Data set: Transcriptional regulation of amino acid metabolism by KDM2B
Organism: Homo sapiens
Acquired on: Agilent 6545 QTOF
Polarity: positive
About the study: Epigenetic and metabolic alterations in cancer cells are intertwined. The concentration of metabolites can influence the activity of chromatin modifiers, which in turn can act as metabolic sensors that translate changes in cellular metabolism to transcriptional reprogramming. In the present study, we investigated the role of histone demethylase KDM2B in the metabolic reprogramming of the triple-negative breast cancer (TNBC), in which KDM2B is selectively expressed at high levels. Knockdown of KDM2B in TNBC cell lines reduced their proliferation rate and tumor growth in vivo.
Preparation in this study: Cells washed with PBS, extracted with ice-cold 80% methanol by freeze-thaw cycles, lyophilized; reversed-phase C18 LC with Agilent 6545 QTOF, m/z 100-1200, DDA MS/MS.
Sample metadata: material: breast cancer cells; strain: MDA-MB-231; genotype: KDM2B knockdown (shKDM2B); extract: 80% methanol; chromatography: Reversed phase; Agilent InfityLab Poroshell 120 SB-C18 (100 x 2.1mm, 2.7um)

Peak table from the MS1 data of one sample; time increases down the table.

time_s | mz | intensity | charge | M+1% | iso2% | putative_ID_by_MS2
466 | 789.9069 | 1.6e6 | 1 | 48 | - |
467 | 951.4878 | 1.5e6 | - | - | - |
469 | 951.2868 | 1.6e6 | 1 | 17 | - |
469 | 335.1055 | 1.2e8 | 1 | 18 | 4 | Penicillin G, C16H18N2O4S [M+H]+
469 | 249.2429 | 2.4e6 | 2 | 23 | - |
469 | 249.4938 | 1.7e6 | - | - | - |
470 | 331.9881 | 4.3e6 | 3 | 72 | - |
473 | 285.6095 | 2.7e6 | 3 | 55 | - |
474 | 432.2806 | 1.0e7 | 1 | 19 | 3 |
478 | 620.0356 | 1.9e6 | 3 | 104 | - |
480 | 279.1698 | 4.9e6 | 1 | 18 | 2 | C15H23N2O3+
481 | 204.1360 | 6.6e6 | 2 | 23 | - |
481 | 407.2641 | 4.5e6 | 1 | 23 | 3 |
492 | 111.1169 | 1.4e7 | 1 | 9 | - | C8H15+
492 | 129.1274 | 2.2e6 | - | - | - |
492 | 192.1956 | 1.8e6 | 1 | 10 | - |
498 | 476.3067 | 7.5e6 | 1 | 22 | 4 |
498 | 175.0896 | 3.0e6 | - | - | - |
498 | 133.0791 | 1.8e6 | - | - | - |
501 | 88.0761 | 6.0e6 | 1 | 5 | - |
502 | 159.1125 | 1.8e6 | - | - | - | C7H15N2O2+
506 | 393.1728 | 1.0e8 | 1 | 20 | 2 |
519 | 185.1644 | 3.6e6 | 1 | 11 | - |
520 | 520.3334 | 4.2e6 | 1 | 24 | 6 | undecaethylene glycol, C22H46O12 [M+NH4]+
524 | 381.1002 | 4.0e6 | 2 | 34 | - |
530 | 335.1050 | 1.7e6 | 1 | 16 | 4 | Penicillin G, C16H18N2O4S [M+H]+
530 | 380.1635 | 1.6e6 | 1 | 17 | 4 |
530 | 160.0425 | 1.5e6 | - | - | - |
537 | 185.1643 | 3.5e6 | 1 | 11 | - |
539 | 564.3598 | 3.0e6 | 1 | 28 | 6 | C24H54NO13+
541 | 163.1326 | 1.4e7 | 1 | 9 | - |
541 | 180.1589 | 5.4e6 | 1 | 9 | - |
541 | 208.1906 | 3.8e6 | 1 | 11 | - |
541 | 117.0911 | 3.0e6 | - | - | - |
541 | 259.2381 | 1.6e6 | 2 | 31 | - |
547 | 291.1152 | 1.5e6 | 1 | 15 | 4 |
550 | 109.1013 | 1.3e8 | 1 | 9 | - | C8H13+
550 | 234.1868 | 2.5e6 | 1 | 11 | - |
550 | 167.1037 | 2.0e6 | 1 | 9 | - |
551 | 127.1118 | 2.8e7 | 1 | 9 | - | C8H15O+
551 | 145.1222 | 2.5e7 | 1 | 9 | - |
551 | 162.1486 | 2.7e6 | - | - | - | C8H20NO2+
557 | 381.1108 | 4.2e6 | 1 | 18 | 4 |
558 | 285.9254 | 3.4e6 | 3 | 57 | - |
560 | 642.1890 | 1.6e6 | 1 | 32 | 10 |
563 | 199.1803 | 3.6e6 | 1 | 12 | - | C11H23N2O+
564 | 299.1483 | 1.6e6 | 1 | 16 | - | C15H23O6+
565 | 309.2640 | 1.7e6 | 2 | 40 | - |
570 | 309.1261 | 3.5e7 | 1 | 16 | 4 |
573 | 295.9413 | 4.1e6 | 3 | 61 | - |
574 | 163.1326 | 5.7e6 | 1 | 9 | - |
574 | 218.2111 | 3.1e6 | 1 | 14 | - | C12H28NO2+
574 | 208.1903 | 1.9e6 | 1 | 11 | - |
576 | 381.1109 | 1.6e6 | 1 | 18 | 4 |
578 | 353.1166 | 3.9e7 | 1 | 18 | 4 |
578 | 290.5974 | 5.7e6 | 3 | 55 | - |
578 | 435.3928 | 2.0e6 | 2 | 55 | - |
583 | 199.1802 | 2.0e7 | 1 | 12 | - |
587 | 236.1852 | 1.5e6 | 1 | 13 | - | C11H26NO4+
588 | 191.1271 | 2.3e6 | 1 | 11 | - | C9H19O4+
590 | 337.2593 | 5.3e6 | 1 | 19 | 2 |
590 | 292.2014 | 5.2e6 | 1 | 16 | - |
590 | 309.2278 | 1.9e6 | 1 | 16 | - |
592 | 316.2725 | 2.4e6 | 2 | 40 | - |
593 | 335.1051 | 4.8e6 | 1 | 17 | 4 | C16H19N2O4S+
594 | 572.3140 | 3.3e6 | 1 | 25 | 5 | C22H46N5O12+
596 | 206.1382 | 1.8e6 | 1 | 10 | - |
598 | 355.0630 | 4.3e7 | 1 | 22 | 4 |
603 | 199.1802 | 9.5e6 | 1 | 11 | - | C11H23N2O+
607 | 234.2059 | 2.6e6 | 1 | 13 | - |
610 | 456.1265 | 4.6e7 | 1 | 23 | 8 |
619 | 111.1170 | 1.6e6 | - | - | - | C8H15+
619 | 169.1334 | 6.3e6 | - | - | - |
627 | 456.1241 | 1.8e6 | 1 | 23 | 8 |
646 | 216.1590 | 1.7e6 | 1 | 12 | - | C11H22NO3+
647 | 456.1242 | 1.9e6 | 1 | 21 | 9 |
649 | 367.1317 | 4.7e6 | 1 | 17 | 4 |
656 | 456.1266 | 5.9e7 | 1 | 24 | 7 |
657 | 335.1052 | 4.7e6 | 1 | 16 | 5 | Penicillin G, C16H18N2O4S [M+H]+
657 | 380.1636 | 3.1e6 | 1 | 20 | 4 |
657 | 160.0425 | 3.1e6 | 1 | 7 | - |
658 | 679.4365 | 1.7e6 | 1 | 40 | 9 |
658 | 219.0467 | 1.5e6 | 1 | 14 | - |
659 | 236.0734 | 2.0e6 | 1 | 11 | 4 |
665 | 367.1315 | 6.3e6 | 1 | 18 | 4 |
672 | 213.1959 | 4.9e6 | 1 | 12 | - |
683 | 367.1314 | 3.0e6 | 1 | 19 | 4 |
686 | 679.4363 | 2.0e7 | 1 | 38 | 9 |
686 | 340.2219 | 8.5e6 | 2 | 38 | - |
687 | 161.1534 | 3.0e6 | 1 | 11 | - | C9H21O2+
687 | 143.1428 | 2.3e6 | 1 | 10 | - |
687 | 223.1435 | 2.6e6 | 1 | 13 | - |
692 | 213.1958 | 1.6e6 | - | - | - |
707 | 300.2777 | 6.1e6 | 2 | 40 | - |
707 | 133.1010 | 5.4e6 | 1 | 11 | - | C10H13+
707 | 366.2975 | 2.6e6 | 2 | 49 | - |
707 | 374.3142 | 1.6e6 | 2 | 42 | - |
714 | 230.1746 | 9.8e6 | 1 | 13 | - | C12H24NO3+
714 | 212.1641 | 4.7e6 | 1 | 12 | - |
714 | 275.2320 | 4.4e6 | 1 | 15 | - |
715 | 419.3009 | 4.0e6 | 1 | 24 | 4 |
716 | 391.2698 | 3.0e6 | 1 | 22 | 3 |
716 | 374.2425 | 2.0e6 | - | - | - |
719 | 295.1645 | 2.0e6 | 1 | 16 | - |
720 | 482.2351 | 1.9e6 | 1 | 28 | 4 |
723 | 163.1113 | 1.7e7 | 1 | 13 | - |
724 | 246.2425 | 2.5e6 | 1 | 15 | - |
726 | 227.2111 | 3.6e6 | 1 | 14 | - |
727 | 373.3064 | 2.0e6 | 2 | 42 | - |
727 | 381.3213 | 2.0e6 | 2 | 46 | - |
733 | 227.2110 | 5.8e6 | 1 | 13 | - | C13H27N2O+
733 | 216.1952 | 4.3e6 | 1 | 12 | - | C12H26NO2+
734 | 241.2266 | 3.6e6 | 1 | 14 | - |
734 | 191.1635 | 1.8e6 | - | - | - |
737 | 223.0961 | 5.6e6 | 1 | 12 | - |
738 | 177.0542 | 4.2e6 | 1 | 12 | - |
738 | 268.1534 | 2.3e6 | 1 | 15 | - |
739 | 251.1270 | 7.0e6 | 1 | 15 | - |
739 | 233.1163 | 1.6e6 | - | - | - | C14H17O3+
748 | 240.1585 | 1.8e6 | - | - | - |
750 | 232.1900 | 2.0e6 | 1 | 15 | - |
753 | 270.1688 | 2.0e6 | 1 | 16 | - |
753 | 235.1319 | 2.0e6 | - | - | - |
755 | 241.2272 | 1.5e7 | 1 | 15 | 1 |
755 | 307.0960 | 1.8e6 | 1 | 22 | - | C19H15O4+
760 | 268.1535 | 6.3e6 | 1 | 15 | - |
760 | 296.1843 | 2.0e6 | 1 | 18 | - | C16H26NO4+
763 | 837.5306 | 2.0e7 | 1 | 46 | 13 |
763 | 419.2685 | 1.3e7 | 2 | 46 | - |
765 | 197.1642 | 1.6e6 | 1 | 11 | - | C11H21N2O+
765 | 272.1848 | 2.7e6 | 1 | 15 | - |
765 | 255.1586 | 2.2e6 | 1 | 17 | - |
765 | 300.2160 | 1.6e6 | 1 | 17 | - | C16H30NO4+
768 | 158.1536 | 6.3e7 | 1 | 10 | - |
768 | 203.2112 | 2.4e6 | 1 | 11 | - | C11H27N2O+
771 | 179.1062 | 3.7e6 | - | - | - |
773 | 244.1905 | 1.4e8 | 1 | 15 | 1 |
773 | 226.1800 | 5.5e7 | 1 | 15 | 1 |
773 | 289.2481 | 3.2e7 | 1 | 16 | 1 |
773 | 258.2057 | 6.9e6 | 1 | 15 | - |
773 | 266.1716 | 3.6e6 | 1 | 13 | - | C13H25NNaO3+
773 | 198.1850 | 3.1e6 | - | - | - | C12H24NO+
773 | 487.3737 | 2.5e6 | 1 | 25 | 5 |
773 | 240.1956 | 1.8e6 | - | - | - | C14H26NO2+
773 | 273.2051 | 1.5e6 | 1 | 19 | - |
773 | 331.2580 | 1.5e6 | 1 | 20 | - |
778 | 412.2614 | 2.2e6 | 2 | 39 | - |
780 | 419.2687 | 1.8e8 | 2 | 45 | - |
780 | 837.5314 | 9.1e7 | 1 | 46 | 14 |
780 | 441.7968 | 3.8e6 | 2 | 47 | - |
780 | 430.2587 | 3.2e6 | 2 | 56 | - |
784 | 228.1952 | 9.8e6 | 1 | 14 | - | C13H26NO2+
784 | 273.2526 | 1.6e6 | 1 | 17 | - |
785 | 225.1477 | 2.8e6 | - | - | - |
785 | 279.0927 | 1.8e6 | 1 | 20 | - |
786 | 241.2267 | 3.6e6 | 1 | 14 | - |
790 | 451.3271 | 1.9e7 | 1 | 28 | 4 |
790 | 393.2854 | 2.4e8 | 1 | 23 | 3 |
790 | 376.2590 | 1.2e8 | 1 | 23 | 3 |
790 | 421.3162 | 8.8e7 | 1 | 24 | 4 |
790 | 768.5387 | 2.9e7 | 1 | 49 | 12 |
790 | 449.3474 | 6.4e6 | 1 | 26 | - |
790 | 408.2852 | 6.1e6 | 1 | 22 | 3 |
790 | 751.5090 | 4.4e6 | 1 | 51 | 14 |
790 | 796.5680 | 3.9e6 | 1 | 51 | 16 |
790 | 419.3013 | 3.1e6 | 1 | 21 | - |
790 | 398.2400 | 2.6e6 | 1 | 21 | - |
790 | 463.3274 | 2.2e6 | 1 | 27 | - |
790 | 477.3783 | 1.5e6 | 1 | 29 | 6 |
801 | 427.2667 | 1.6e6 | 2 | 47 | - |
807 | 211.1798 | 2.8e6 | 1 | 13 | - | C12H23N2O+
818 | 311.1848 | 1.3e7 | 1 | 19 | 2 |
818 | 356.2428 | 3.0e6 | 1 | 22 | - |
820 | 411.2707 | 3.7e6 | 2 | 49 | - |
823 | 211.1797 | 4.1e6 | 1 | 13 | - |
825 | 258.2060 | 1.6e6 | 1 | 15 | - | C14H28NO3+
828 | 274.2730 | 9.1e6 | 1 | 17 | 2 |
828 | 191.1426 | 2.0e6 | 1 | 14 | - |
829 | 295.1897 | 4.3e6 | 1 | 18 | 2 |
829 | 463.2944 | 2.7e6 | 2 | 48 | - |
829 | 334.2210 | 1.5e6 | 1 | 16 | - | C16H32NO6+
831 | 88.1126 | 3.7e6 | - | - | - |
831 | 528.6665 | 3.0e6 | 3 | 78 | - |
831 | 792.4941 | 1.8e6 | 2 | 95 | - |
832 | 255.2423 | 2.3e6 | 1 | 15 | - |
834 | 785.4895 | 2.1e6 | 2 | 90 | - |
835 | 195.1014 | 1.4e7 | 1 | 13 | - |
835 | 167.0699 | 2.1e6 | 1 | 9 | - |
838 | 88.0761 | 3.7e6 | - | - | - |
838 | 241.2270 | 3.5e6 | 1 | 16 | - |
840 | 230.2475 | 3.4e6 | 1 | 15 | - |
840 | 290.2683 | 2.4e6 | 1 | 17 | - |
842 | 294.2265 | 3.2e6 | 1 | 15 | - |
847 | 305.2213 | 2.9e6 | 1 | 20 | 2 |
847 | 332.1487 | 2.0e6 | 1 | 19 | - | C18H18O5 [M+NH4]+
849 | 262.2007 | 1.8e6 | 1 | 13 | - |
849 | 273.2055 | 1.7e6 | - | - | - |
850 | 172.1690 | 2.1e6 | 1 | 12 | - |
852 | 230.2475 | 1.9e7 | 1 | 15 | - |
853 | 258.2061 | 1.2e7 | 1 | 14 | - |
